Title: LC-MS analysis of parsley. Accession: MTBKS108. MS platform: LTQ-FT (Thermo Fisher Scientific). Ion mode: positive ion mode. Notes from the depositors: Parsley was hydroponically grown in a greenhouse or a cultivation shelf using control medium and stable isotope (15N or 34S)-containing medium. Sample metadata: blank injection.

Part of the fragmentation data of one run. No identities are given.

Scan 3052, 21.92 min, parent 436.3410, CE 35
medium (5-25%)	390.824, 391.426, 395.972
strong (above 25% of base peak)	392.068

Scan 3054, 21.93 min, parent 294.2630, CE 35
strong (above 25% of base peak)	249.087

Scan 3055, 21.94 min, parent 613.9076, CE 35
medium (5-25%)	428.107, 579.071
strong (above 25% of base peak)	595.518, 570.020, 596.257

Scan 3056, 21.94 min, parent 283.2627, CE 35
medium (5-25%)	135.053, 149.099, 266.995, 94.985, 123.155, 163.161, 109.107, 97.049, 164.957, 121.080, 177.139, 241.162, 124.979
strong (above 25% of base peak)	265.310

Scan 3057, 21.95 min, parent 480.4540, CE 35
medium (5-25%)	433.976
strong (above 25% of base peak)	461.973, 383.110, 471.840, 396.920, 384.355, 395.951

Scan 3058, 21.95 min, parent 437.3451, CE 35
weak (below 5%)	381.019, 419.837
medium (5-25%)	418.775
strong (above 25% of base peak)	392.131, 391.353

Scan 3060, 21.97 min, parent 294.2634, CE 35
strong (above 25% of base peak)	249.181

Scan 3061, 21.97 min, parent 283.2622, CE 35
medium (5-25%)	267.080, 95.060, 121.018, 163.202, 134.948, 108.990, 149.137, 123.128, 241.179, 96.970, 177.048, 150.959
strong (above 25% of base peak)	265.153, 247.224

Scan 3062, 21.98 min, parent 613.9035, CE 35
strong (above 25% of base peak)	613.477

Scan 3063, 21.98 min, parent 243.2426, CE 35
weak (below 5%)	225.838, 182.977
medium (5-25%)	207.100, 135.026, 137.123, 201.938
strong (above 25% of base peak)	198.172, 225.039, 200.950

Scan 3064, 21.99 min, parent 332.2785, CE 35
medium (5-25%)	314.932, 255.316, 317.002, 251.237, 269.319, 253.003, 211.027, 308.991, 289.340, 301.716, 296.826
strong (above 25% of base peak)	313.918, 290.915, 287.190

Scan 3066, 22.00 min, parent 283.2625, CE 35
weak (below 5%)	213.150, 184.914, 137.158
medium (5-25%)	109.017, 135.102, 95.005, 149.056, 267.018, 121.090, 96.970, 163.068, 224.912
strong (above 25% of base peak)	265.206, 247.260
